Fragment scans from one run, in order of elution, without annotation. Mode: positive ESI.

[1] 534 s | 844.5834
ion 117.0899: 4; ion 175.1305: 2; ion 215.1463: 2; ion 233.1764: 2; ion 365.1291: 2
ion 389.2528: 2; ion 841.5851: 4; ion 842.1082: 17; ion 842.6108: 13; ion 844.5838: 100

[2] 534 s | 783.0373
ion 87.0443: 64; ion 261.1685: 11; ion 464.2884: 12; ion 762.5157: 17; ion 763.0085: 18
ion 763.5199: 19; ion 779.5237: 11; ion 780.5507: 16; ion 781.0676: 13; ion 783.0390: 100

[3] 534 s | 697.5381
ion 87.0474: 11; ion 99.0807: 7; ion 149.1367: 5; ion 157.1204: 7; ion 175.1378: 7
ion 233.1719: 5; ion 323.2527: 7; ion 694.5028: 5; ion 695.5431: 14; ion 697.5420: 100

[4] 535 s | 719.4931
ion 81.0315: 4; ion 87.0430: 6; ion 157.1226: 7; ion 206.1372: 15; ion 563.3705: 5
ion 698.9673: 4; ion 716.4999: 5; ion 717.0049: 13; ion 717.5217: 13; ion 719.4930: 100

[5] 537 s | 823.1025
ion 87.0450: 41; ion 99.0793: 39; ion 101.0974: 38; ion 117.0903: 94; ion 157.1226: 40
ion 175.1332: 100; ion 204.1530: 51; ion 233.1756: 98; ion 820.9162: 37; ion 821.5375: 37

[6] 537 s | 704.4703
ion 175.1311: 5; ion 177.1205: 7; ion 233.1781: 8; ion 365.1360: 49; ion 366.1471: 8
ion 411.3403: 5; ion 701.4851: 7; ion 701.9988: 22; ion 702.4827: 16; ion 704.4685: 100

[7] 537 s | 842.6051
ion 117.0903: 25; ion 389.2486: 12; ion 447.2929: 28; ion 505.3308: 26; ion 563.3778: 24
ion 621.4125: 25; ion 737.5015: 12; ion 795.5432: 12; ion 840.9000: 14; ion 842.6097: 100

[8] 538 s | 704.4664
ion 81.0317: 9; ion 99.0820: 10; ion 157.1238: 11; ion 365.1368: 54; ion 681.4681: 9
ion 681.9639: 6; ion 701.4901: 8; ion 701.9918: 21; ion 702.4928: 27; ion 704.4732: 100

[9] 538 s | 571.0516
ion 215.1480: 8; ion 283.2793: 11; ion 284.2834: 10; ion 310.3266: 10; ion 311.3086: 8
ion 312.3189: 16; ion 389.2494: 8; ion 567.5784: 15; ion 568.5773: 8; ion 571.0540: 100

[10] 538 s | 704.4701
ion 157.1231: 13; ion 206.1404: 5; ion 365.1381: 54; ion 366.1394: 21; ion 684.5757: 6
ion 701.4479: 6; ion 701.5062: 8; ion 702.0027: 19; ion 702.5024: 19; ion 704.4714: 100

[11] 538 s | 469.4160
ion 85.1015: 7; ion 106.0845: 4; ion 123.1190: 4; ion 168.0485: 4; ion 182.0526: 4
ion 341.2659: 6; ion 427.2010: 4; ion 451.4196: 5; ion 467.3093: 6; ion 469.4176: 100

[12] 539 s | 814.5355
ion 87.0463: 20; ion 117.0905: 13; ion 157.1207: 9; ion 203.1243: 10; ion 337.1071: 22
ion 737.5005: 11; ion 792.0244: 12; ion 812.0494: 27; ion 812.5613: 25; ion 814.5375: 100

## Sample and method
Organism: Homo sapiens
Acquired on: maXis
Material: feces
Study: Danone fermentation study
